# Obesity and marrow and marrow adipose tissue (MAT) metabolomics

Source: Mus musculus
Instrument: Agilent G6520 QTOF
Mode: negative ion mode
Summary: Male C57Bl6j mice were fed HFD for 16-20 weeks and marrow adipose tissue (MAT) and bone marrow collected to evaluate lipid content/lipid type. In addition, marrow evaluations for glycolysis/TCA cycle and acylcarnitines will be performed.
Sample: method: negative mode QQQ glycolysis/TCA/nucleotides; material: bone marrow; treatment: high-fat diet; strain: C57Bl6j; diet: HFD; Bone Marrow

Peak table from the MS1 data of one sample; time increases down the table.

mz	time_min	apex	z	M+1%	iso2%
491.290	1.96	1.3e3	-	-	-
299.042	1.96	1.2e3	-	-	-
582.377	1.98	6.2e3	-	-	-
673.485	1.98	5.7e3	1	45	65
764.548	1.98	5.2e3	1	58	-
600.514	1.98	5.2e3	1	47	47
437.278	1.98	5.1e3	-	-	-
644.600	1.98	4.4e3	1	50	-
687.545	1.98	4.3e3	1	50	-
722.504	1.98	4.2e3	-	-	-
343.323	1.98	3.9e3	1	28	-
750.537	1.98	3.1e3	-	-	-
371.069	1.98	3.1e3	-	-	-
305.248	1.98	2.7e3	-	-	-
706.638	1.98	2.6e3	1	62	-
277.215	1.98	2.6e3	-	-	-
480.312	1.98	2.6e3	-	-	-
657.507	1.98	2.4e3	-	-	-
551.324	1.98	2.3e3	-	-	-
298.277	1.98	2.2e3	-	-	-
544.451	1.98	2.1e3	-	-	-
627.479	1.98	2.0e3	-	-	-
455.224	1.98	1.8e3	-	-	-
718.541	1.98	1.8e3	-	-	-
746.523	1.98	1.8e3	-	-	-
558.480	1.98	1.7e3	-	-	-
562.521	1.98	1.7e3	-	-	-
713.491	1.98	1.6e3	-	-	-
676.520	1.98	1.6e3	-	-	-
618.577	1.98	1.6e3	-	-	-
453.221	1.98	1.6e3	-	-	-
419.340	1.98	1.5e3	-	-	-
326.307	1.98	1.5e3	-	-	-
771.559	1.98	1.4e3	-	-	-
372.070	1.98	1.3e3	-	-	-
309.275	1.98	1.3e3	-	-	-
341.308	2.00	4.9e3	1	28	-
580.352	2.00	4.8e3	-	-	-
653.494	2.00	4.6e3	-	-	-
700.517	2.00	4.6e3	-	-	-
